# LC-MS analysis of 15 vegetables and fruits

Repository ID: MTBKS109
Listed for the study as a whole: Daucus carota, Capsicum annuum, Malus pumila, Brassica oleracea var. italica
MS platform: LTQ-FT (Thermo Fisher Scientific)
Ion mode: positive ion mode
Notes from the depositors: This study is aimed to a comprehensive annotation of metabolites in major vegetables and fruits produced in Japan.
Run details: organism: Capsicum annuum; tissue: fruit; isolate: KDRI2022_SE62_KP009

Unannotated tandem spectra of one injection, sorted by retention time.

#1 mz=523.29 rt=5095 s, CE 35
# mz | rel. int.
506.31 | 3
505.37 | 16
504.76 | 8
463.74 | 2
419.21 | 10
413.17 | 2
374.91 | 2
349.14 | 2
338.35 | 100
337.26 | 10
317.82 | 2

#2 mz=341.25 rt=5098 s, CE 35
# mz | rel. int.
323.24 | 100
305.30 | 3
299.21 | 3
247.20 | 8
245.21 | 2
231.07 | 3
217.13 | 4
173.03 | 2
149.12 | 4
135.05 | 5
120.98 | 4
109.01 | 3

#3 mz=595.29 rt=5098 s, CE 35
# mz | rel. int.
587.13 | 7
579.98 | 5
578.36 | 67
577.76 | 18
576.34 | 8
570.59 | 17
560.45 | 7
559.84 | 14
551.42 | 8
550.17 | 9
543.42 | 9
511.19 | 6
509.64 | 4
492.10 | 5
451.66 | 7
424.46 | 6
422.39 | 7
407.44 | 6
402.35 | 6
336.33 | 100
335.42 | 62
313.26 | 13
310.37 | 9
300.19 | 6
296.30 | 5
198.16 | 5
191.91 | 7
174.40 | 8

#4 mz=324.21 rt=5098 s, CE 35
# mz | rel. int.
306.31 | 2
268.09 | 100
212.08 | 3

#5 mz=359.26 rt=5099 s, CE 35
# mz | rel. int.
350.07 | 2
341.17 | 100
323.16 | 8
317.91 | 2
315.05 | 5
313.05 | 3
311.12 | 3
265.29 | 19
260.88 | 3
251.27 | 21
247.39 | 3
233.20 | 3
194.80 | 3
150.99 | 3
121.00 | 3

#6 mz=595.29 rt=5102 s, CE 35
# mz | rel. int.
586.96 | 8
578.68 | 19
577.93 | 51
574.96 | 10
565.68 | 13
561.54 | 9
551.46 | 8
547.14 | 26
533.21 | 7
529.66 | 11
511.50 | 9
508.20 | 24
486.86 | 16
441.08 | 7
416.50 | 9
406.85 | 8
403.30 | 11
339.36 | 8
336.32 | 100
335.65 | 24
318.49 | 22
299.26 | 10
262.38 | 13
261.21 | 8
258.19 | 10
244.46 | 7
243.11 | 11
189.14 | 10

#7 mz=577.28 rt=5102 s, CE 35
# mz | rel. int.
568.86 | 6
560.45 | 3
559.24 | 100
558.01 | 3
553.31 | 3
547.79 | 8
540.66 | 9
531.09 | 3
517.30 | 9
505.67 | 4
489.13 | 11
487.09 | 6
484.86 | 3
481.22 | 6
471.49 | 3
415.29 | 10
407.32 | 3
397.01 | 4
378.37 | 3
338.55 | 6
337.49 | 3
335.18 | 96
317.10 | 16
309.48 | 4
299.00 | 3
261.34 | 8
243.11 | 6
187.16 | 3

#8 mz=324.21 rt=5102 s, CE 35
# mz | rel. int.
306.08 | 2
268.13 | 100
212.07 | 3

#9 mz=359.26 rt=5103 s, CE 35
# mz | rel. int.
341.23 | 100
327.13 | 2
323.19 | 11
307.56 | 3
285.31 | 3
271.22 | 3
265.22 | 7
261.04 | 3
251.22 | 14
247.23 | 5
240.93 | 4
208.95 | 3
186.86 | 5
133.03 | 4
123.15 | 2

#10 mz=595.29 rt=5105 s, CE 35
# mz | rel. int.
592.83 | 7
583.31 | 12
579.40 | 11
578.44 | 72
577.79 | 86
576.46 | 19
573.25 | 17
569.59 | 9
559.97 | 18
526.86 | 7
522.47 | 16
511.29 | 22
506.30 | 7
496.87 | 11
494.38 | 7
471.42 | 7
423.90 | 7
416.66 | 8
408.25 | 7
364.88 | 10
361.82 | 17
358.20 | 9
350.48 | 11
336.23 | 100
335.33 | 31
318.15 | 15
282.24 | 9
251.55 | 12

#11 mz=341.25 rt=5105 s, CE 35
# mz | rel. int.
325.22 | 100
307.27 | 5
249.23 | 2
247.13 | 4
123.10 | 3

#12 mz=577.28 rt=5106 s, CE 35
# mz | rel. int.
559.25 | 100
545.26 | 5
540.88 | 12
532.36 | 3
519.37 | 7
517.51 | 4
509.11 | 8
503.37 | 3
476.66 | 3
459.18 | 3
416.20 | 3
415.33 | 15
397.19 | 7
387.18 | 3
357.21 | 7
355.38 | 4
349.25 | 11
335.33 | 64
333.44 | 3
317.84 | 5
317.18 | 18
299.22 | 13
279.22 | 4
261.15 | 9
243.22 | 8
218.97 | 3
176.17 | 4
173.18 | 3

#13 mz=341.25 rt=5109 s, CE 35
# mz | rel. int.
325.20 | 100
307.28 | 6
247.25 | 2

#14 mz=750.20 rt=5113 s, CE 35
# mz | rel. int.
732.70 | 20
731.22 | 72
714.47 | 63
706.34 | 82
704.38 | 32
699.41 | 21
680.41 | 100
660.72 | 53
633.32 | 16
619.43 | 29
586.24 | 28
585.37 | 26
559.67 | 24
522.63 | 89
493.40 | 22
485.22 | 59
483.53 | 27
480.52 | 62
469.43 | 41
456.23 | 20
445.17 | 14
411.17 | 20
385.19 | 22
372.93 | 16
334.33 | 42
325.11 | 30
252.93 | 34
232.28 | 38

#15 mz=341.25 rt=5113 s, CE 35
# mz | rel. int.
325.28 | 100
307.25 | 8
301.19 | 2
247.22 | 3
122.97 | 2

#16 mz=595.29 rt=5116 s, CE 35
# mz | rel. int.
579.41 | 4
577.16 | 53
566.80 | 4
559.36 | 9
550.27 | 18
537.58 | 6
535.52 | 10
534.78 | 6
515.14 | 4
505.05 | 11
503.43 | 4
461.60 | 4
453.04 | 5
437.38 | 8
427.41 | 6
416.98 | 6
414.85 | 5
403.18 | 6
375.23 | 7
371.19 | 7
368.51 | 7
343.20 | 9
335.82 | 6
335.20 | 100
312.21 | 5
261.15 | 5
210.95 | 5
166.11 | 5

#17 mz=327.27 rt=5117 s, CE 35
# mz | rel. int.
310.89 | 5
310.18 | 100
300.27 | 4
292.18 | 6
282.22 | 9
268.07 | 3
254.12 | 2
250.24 | 6
249.12 | 3
228.14 | 3
227.22 | 3
214.16 | 4
144.02 | 3
143.10 | 3
129.88 | 3
96.89 | 2

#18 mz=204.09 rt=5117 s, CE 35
# mz | rel. int.
185.96 | 48
175.91 | 2
167.94 | 100
162.05 | 3
155.99 | 25
149.94 | 8
144.87 | 5
143.97 | 57
137.97 | 31
126.89 | 4
125.91 | 58
113.86 | 71
109.94 | 4
96.89 | 5
95.84 | 20
83.92 | 3

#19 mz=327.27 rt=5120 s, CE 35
# mz | rel. int.
311.09 | 2
310.19 | 100
297.05 | 4
292.23 | 5
286.77 | 3
282.32 | 8
250.24 | 8
249.00 | 3
228.15 | 4
226.95 | 2
215.91 | 2
214.20 | 6
213.08 | 3
155.97 | 3
144.02 | 2
142.94 | 3
129.02 | 3
109.04 | 2

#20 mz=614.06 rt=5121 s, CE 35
# mz | rel. int.
596.17 | 100
595.17 | 32
579.35 | 17
578.66 | 25
577.67 | 39
572.23 | 20
568.18 | 23
567.49 | 44
548.56 | 18
547.29 | 21
539.24 | 18
534.35 | 22
508.84 | 35
485.35 | 20
482.29 | 17
464.22 | 16
455.23 | 56
454.56 | 20
441.32 | 28
427.51 | 25
395.36 | 17
387.05 | 18
366.83 | 23
356.58 | 24
332.30 | 17
311.01 | 19
307.29 | 19
306.41 | 19

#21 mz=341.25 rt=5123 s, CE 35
# mz | rel. int.
323.26 | 100
305.32 | 3
299.23 | 2
247.30 | 7
245.24 | 2
231.01 | 4
149.10 | 4
135.07 | 7
120.97 | 4
109.04 | 2

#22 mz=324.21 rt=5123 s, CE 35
# mz | rel. int.
268.12 | 100
211.98 | 3

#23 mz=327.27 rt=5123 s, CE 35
# mz | rel. int.
310.20 | 100
297.08 | 3
292.27 | 4
282.28 | 7
250.15 | 6
249.20 | 2
228.21 | 4
218.13 | 2
214.17 | 4
213.11 | 3
200.03 | 2

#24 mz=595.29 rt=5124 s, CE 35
# mz | rel. int.
595.07 | 8
578.18 | 25
577.29 | 83
576.42 | 17
567.22 | 6
559.33 | 14
546.10 | 15
535.58 | 22
521.42 | 10
507.43 | 12
504.97 | 14
465.32 | 7
446.93 | 19
421.99 | 7
415.39 | 13
412.56 | 15
405.26 | 10
397.36 | 9
393.65 | 6
383.24 | 7
347.38 | 8
345.39 | 6
335.33 | 100
295.14 | 7
281.10 | 6
251.28 | 7
211.06 | 11
168.90 | 8

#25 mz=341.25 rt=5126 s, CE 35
# mz | rel. int.
323.21 | 100
305.32 | 3
299.25 | 3
247.22 | 8
245.16 | 3
231.15 | 5
172.95 | 2
156.97 | 2
149.12 | 2
135.04 | 7
120.94 | 4
108.94 | 2
106.97 | 2

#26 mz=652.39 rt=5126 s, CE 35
# mz | rel. int.
635.36 | 5
634.39 | 18
633.35 | 18
617.29 | 8
611.06 | 7
601.78 | 4
585.13 | 6
579.24 | 5
573.47 | 3
537.72 | 4
511.73 | 5
510.22 | 3
500.36 | 3
484.38 | 4
469.25 | 3
468.22 | 3
445.28 | 5
405.32 | 2
403.64 | 2
401.29 | 6
371.16 | 100
343.27 | 3
335.26 | 5
313.24 | 2
289.24 | 4
260.31 | 4
254.96 | 2
198.97 | 3

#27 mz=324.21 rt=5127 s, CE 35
# mz | rel. int.
306.23 | 2
268.13 | 100
212.10 | 3

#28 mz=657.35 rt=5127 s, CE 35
# mz | rel. int.
639.31 | 6
638.43 | 4
411.30 | 12
407.11 | 2
393.30 | 100
356.13 | 2

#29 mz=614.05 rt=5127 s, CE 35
# mz | rel. int.
596.30 | 79
595.19 | 92
583.57 | 28
578.70 | 42
569.27 | 100
554.65 | 38
522.60 | 34
509.15 | 40
508.15 | 28
500.22 | 57
488.21 | 94
482.94 | 31
459.33 | 27
458.54 | 28
456.42 | 28
454.95 | 54
434.34 | 27
432.88 | 29
400.91 | 38
349.85 | 41
349.17 | 38
324.03 | 28
305.33 | 50
299.01 | 57
297.04 | 32
227.03 | 26
222.98 | 29
211.18 | 26

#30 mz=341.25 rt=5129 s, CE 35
# mz | rel. int.
323.25 | 100
305.25 | 3
247.15 | 10
245.16 | 3
231.17 | 3
149.07 | 3
146.83 | 2
135.01 | 9
120.92 | 5
108.99 | 3

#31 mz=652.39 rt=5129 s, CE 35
# mz | rel. int.
635.13 | 13
634.08 | 23
619.32 | 9
616.90 | 12
615.62 | 3
613.36 | 4
571.04 | 5
523.40 | 4
491.35 | 5
444.57 | 4
422.53 | 3
390.10 | 5
383.05 | 3
371.10 | 100
369.40 | 3
367.26 | 3
356.39 | 3
353.45 | 7
335.46 | 3
317.29 | 6
308.25 | 2
305.44 | 5
298.26 | 3
277.26 | 4
276.28 | 4
255.03 | 3
250.16 | 6
247.23 | 3

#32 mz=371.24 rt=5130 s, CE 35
# mz | rel. int.
362.27 | 8
355.19 | 27
353.35 | 100
352.74 | 19
343.06 | 7
335.22 | 51
326.98 | 12
323.07 | 8
317.30 | 86
316.68 | 18
309.40 | 9
305.23 | 29
299.39 | 30
289.24 | 15
283.12 | 12
277.27 | 8
227.14 | 25
209.22 | 57
207.21 | 12
191.10 | 15
189.17 | 8
177.03 | 10
144.88 | 51
134.97 | 12
132.98 | 22
126.94 | 42
120.99 | 8
109.05 | 12

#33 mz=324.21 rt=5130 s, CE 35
# mz | rel. int.
268.14 | 100
212.09 | 4

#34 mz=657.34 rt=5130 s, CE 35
# mz | rel. int.
638.71 | 3
476.95 | 3
393.24 | 100
287.04 | 3

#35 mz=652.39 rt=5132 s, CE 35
# mz | rel. int.
639.65 | 7
635.46 | 16
634.31 | 27
633.29 | 10
629.88 | 7
617.25 | 6
616.60 | 5
614.15 | 3
604.72 | 6
553.76 | 4
534.94 | 5
507.35 | 8
497.43 | 6
474.37 | 3
432.57 | 4
412.86 | 3
401.39 | 3
397.51 | 9
385.13 | 5
371.01 | 100
349.92 | 4
309.53 | 6
305.14 | 7
294.31 | 4
272.32 | 3
247.03 | 4
237.05 | 3
227.22 | 4

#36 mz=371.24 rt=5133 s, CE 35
# mz | rel. int.
355.00 | 23
353.18 | 100
335.34 | 32
327.14 | 4
317.24 | 92
309.42 | 6
305.29 | 32
299.19 | 20
293.17 | 7
289.29 | 16
287.15 | 6
283.07 | 6
277.18 | 9
265.33 | 4
227.13 | 24
221.06 | 10
209.13 | 35
207.11 | 7
191.15 | 34
189.19 | 12
160.91 | 5
148.97 | 5
144.87 | 30
134.97 | 11
133.00 | 10
127.00 | 21
121.05 | 5
108.83 | 9

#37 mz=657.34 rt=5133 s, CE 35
# mz | rel. int.
639.71 | 2
638.84 | 5
411.34 | 4
393.21 | 100
287.22 | 5

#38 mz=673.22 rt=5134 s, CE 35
# mz | rel. int.
655.18 | 100
654.41 | 22
636.71 | 43
633.91 | 22
623.27 | 15
590.59 | 14
579.17 | 14
575.31 | 43
568.40 | 44
567.44 | 14
559.68 | 20
553.51 | 13
543.93 | 28
543.14 | 26
532.66 | 14
509.42 | 17
508.48 | 18
473.14 | 16
445.34 | 14
430.64 | 22
419.05 | 25
397.28 | 21
331.38 | 19
317.38 | 23
314.27 | 15
266.21 | 18
265.40 | 14
250.81 | 15

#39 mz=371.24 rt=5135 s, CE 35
# mz | rel. int.
362.25 | 5
354.97 | 31
353.32 | 100
352.35 | 7
343.97 | 6
335.15 | 41
317.30 | 93
309.14 | 6
305.15 | 32
299.21 | 14
287.21 | 10
283.14 | 6
277.11 | 9
264.99 | 7
263.24 | 6
227.21 | 20
225.18 | 6
221.14 | 8
209.08 | 51
207.13 | 13
191.12 | 21
188.96 | 9
177.08 | 7
144.91 | 47
134.95 | 14
133.00 | 11
126.88 | 32
108.87 | 5

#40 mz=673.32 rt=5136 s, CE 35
# mz | rel. int.
656.11 | 32
655.04 | 100
631.59 | 11
630.25 | 15
629.19 | 16
626.91 | 77
605.57 | 15
591.16 | 17
583.03 | 13
580.63 | 17
570.37 | 17
567.99 | 21
551.49 | 12
535.62 | 12
483.28 | 11
459.45 | 17
452.55 | 16
441.32 | 14
420.90 | 15
419.21 | 20
417.13 | 27
398.14 | 13
395.03 | 11
394.00 | 23
384.98 | 25
326.93 | 26
266.99 | 14
263.34 | 11

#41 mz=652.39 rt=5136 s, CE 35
# mz | rel. int.
644.47 | 7
636.30 | 7
635.43 | 100
630.17 | 3
619.28 | 4
617.47 | 11
595.55 | 3
578.74 | 6
521.40 | 6
482.43 | 6
473.50 | 14
414.89 | 6
407.34 | 4
403.27 | 4
401.16 | 4
398.33 | 4
389.44 | 12
377.15 | 9
372.05 | 15
371.17 | 8
363.42 | 3
322.69 | 5
305.22 | 4
302.88 | 3
283.32 | 5
247.09 | 5
223.05 | 5
211.07 | 6

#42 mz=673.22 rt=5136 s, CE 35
# mz | rel. int.
656.15 | 40
655.26 | 100
654.35 | 65
645.73 | 11
637.65 | 31
624.30 | 9
615.53 | 34
599.50 | 25
564.91 | 67
537.61 | 23
528.51 | 11
508.53 | 50
499.50 | 12
492.32 | 33
474.48 | 31
472.51 | 12
468.77 | 16
428.42 | 26
421.00 | 11
385.43 | 29
381.11 | 10
372.55 | 16
365.50 | 33
343.50 | 10
339.27 | 16
307.11 | 11
279.36 | 9
257.23 | 19

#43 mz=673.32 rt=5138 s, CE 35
# mz | rel. int.
656.25 | 10
655.33 | 100
654.26 | 61
627.29 | 20
616.43 | 27
615.46 | 18
595.26 | 13
587.41 | 14
567.47 | 29
543.56 | 10
531.41 | 11
528.23 | 40
501.52 | 20
499.98 | 20
495.31 | 14
493.02 | 11
485.37 | 11
467.51 | 15
456.98 | 11
419.54 | 11
359.29 | 11
347.15 | 17
345.28 | 10
339.06 | 10
329.02 | 19
265.46 | 10
238.98 | 10
235.22 | 16

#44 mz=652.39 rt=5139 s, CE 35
# mz | rel. int.
635.62 | 100
634.97 | 13
617.43 | 5
615.96 | 3
611.99 | 3
603.00 | 2
585.64 | 4
579.35 | 7
555.44 | 2
529.89 | 3
499.64 | 2
469.92 | 6
464.67 | 3
461.23 | 3
431.47 | 2
403.65 | 3
387.36 | 5
384.39 | 3
374.96 | 3
372.15 | 18
371.18 | 21
340.99 | 3
327.05 | 6
323.46 | 16
322.63 | 3
313.87 | 5
310.94 | 5
232.88 | 4

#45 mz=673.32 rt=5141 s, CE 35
# mz | rel. int.
656.50 | 42
655.48 | 100
654.59 | 49
642.19 | 24
637.58 | 17
636.77 | 15
630.82 | 27
629.47 | 28
627.31 | 43
610.80 | 19
602.30 | 26
597.55 | 18
572.30 | 21
545.26 | 23
539.20 | 22
507.24 | 15
493.03 | 20
487.26 | 16
475.32 | 21
465.20 | 15
409.23 | 36
385.26 | 46
373.48 | 16
363.28 | 21
335.53 | 28
301.26 | 17
295.35 | 25
262.21 | 26

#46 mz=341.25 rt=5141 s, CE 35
# mz | rel. int.
325.29 | 100
307.21 | 6
301.09 | 2
247.19 | 2
108.95 | 2

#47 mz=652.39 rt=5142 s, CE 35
# mz | rel. int.
636.47 | 5
635.57 | 100
618.49 | 3
617.44 | 4
615.20 | 5
594.50 | 3
568.28 | 3
565.61 | 3
548.74 | 5
533.84 | 6
500.54 | 3
473.30 | 6
466.33 | 3
443.33 | 8
428.46 | 4
407.52 | 8
386.46 | 5
383.48 | 5
373.16 | 6
372.27 | 31
371.16 | 12
359.29 | 8
323.34 | 9
309.36 | 4
305.42 | 3
289.06 | 5
283.29 | 3
277.06 | 3

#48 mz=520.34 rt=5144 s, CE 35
# mz | rel. int.
503.46 | 4
502.41 | 100
475.20 | 2
183.98 | 50

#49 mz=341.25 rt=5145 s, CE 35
# mz | rel. int.
325.25 | 100
324.11 | 3
307.19 | 7
297.23 | 2
184.97 | 2
123.06 | 2

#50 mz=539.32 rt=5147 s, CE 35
# mz | rel. int.
521.44 | 70
516.09 | 9
493.04 | 11
486.11 | 9
481.42 | 10
479.21 | 16
475.96 | 12
465.28 | 8
459.25 | 7
455.52 | 4
449.79 | 8
441.17 | 5
431.37 | 7
409.22 | 9
377.29 | 66
361.58 | 6
359.23 | 9
357.80 | 7
349.19 | 5
329.15 | 4
303.63 | 13
293.20 | 7
282.47 | 6
263.34 | 4
259.12 | 100
223.49 | 7
203.09 | 53
184.93 | 14

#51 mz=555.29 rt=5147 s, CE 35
# mz | rel. int.
539.38 | 20
538.22 | 45
537.19 | 100
536.23 | 24
523.29 | 21
520.52 | 13
512.94 | 25
510.73 | 28
505.38 | 12
494.49 | 12
480.95 | 13
476.46 | 53
455.24 | 23
451.33 | 19
441.22 | 11
399.55 | 21
393.55 | 18
369.37 | 17
338.26 | 12
335.42 | 15
324.49 | 11
297.02 | 15
279.33 | 15
275.24 | 14
267.99 | 18
237.53 | 26
197.28 | 13
165.04 | 14
